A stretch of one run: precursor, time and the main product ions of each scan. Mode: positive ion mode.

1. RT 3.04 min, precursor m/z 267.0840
TALL: 193.0840, 267.0838
MEDIUM: 54.8287, 90.7835, 127.7517, 153.4116, 153.7121

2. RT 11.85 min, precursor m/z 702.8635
TALL: 90.9767, 158.9644, 226.9518
MEDIUM: 362.9258
SHORT: 126.8442, 156.9188, 196.0169, 294.9394, 316.7071, 420.7170, 429.7998, 498.2989, 650.4838

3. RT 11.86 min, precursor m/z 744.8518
TALL: 64.9779, 200.9523
MEDIUM: 90.9770, 158.9640, 226.9515, 336.9279, 404.9145
SHORT: 129.8974, 129.9162, 134.0412, 223.8184, 245.0107, 378.1902, 553.5991

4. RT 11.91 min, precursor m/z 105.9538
TALL: 64.9277, 97.0077
MEDIUM: 60.9870, 65.0263, 78.9973, 99.0034
SHORT: 66.0343, 105.9539

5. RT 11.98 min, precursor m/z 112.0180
TALL: 70.9422, 88.9525, 89.0021, 98.0073
MEDIUM: 106.9630
SHORT: 79.9967, 88.0044, 97.0096, 107.0125

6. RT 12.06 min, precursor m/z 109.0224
TALL: 67.9352, 86.0065
MEDIUM: 77.0013, 85.9456, 95.0117
SHORT: 51.9405, 68.9430, 70.9420, 72.9374, 74.9978, 88.9524, 90.9478, 103.9560, 106.9629

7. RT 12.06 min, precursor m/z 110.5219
TALL: 87.0041
MEDIUM: 77.9989, 88.0042, 96.0093, 97.0095
SHORT: 72.9373, 90.9477, 108.9583

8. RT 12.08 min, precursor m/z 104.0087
TALL: 62.9295, 97.0077
MEDIUM: 60.9869, 78.9972, 99.0033
SHORT: 58.0656, 60.9581

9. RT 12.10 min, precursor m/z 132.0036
TALL: 72.9374, 88.0043, 90.9477, 113.9636
MEDIUM: 62.9294, 89.0020, 90.9033, 97.0095, 98.0072, 99.0032, 108.9582, 121.9661, 122.0192
SHORT: 115.9641

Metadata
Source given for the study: environmental samples
Mass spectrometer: Q Exactive
Study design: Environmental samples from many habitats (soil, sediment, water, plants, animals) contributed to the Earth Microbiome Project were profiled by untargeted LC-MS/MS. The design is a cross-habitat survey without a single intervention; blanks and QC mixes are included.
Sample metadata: method: C18 reversed-phase, positive mode, Q Exactive DDA; material: soil
Project: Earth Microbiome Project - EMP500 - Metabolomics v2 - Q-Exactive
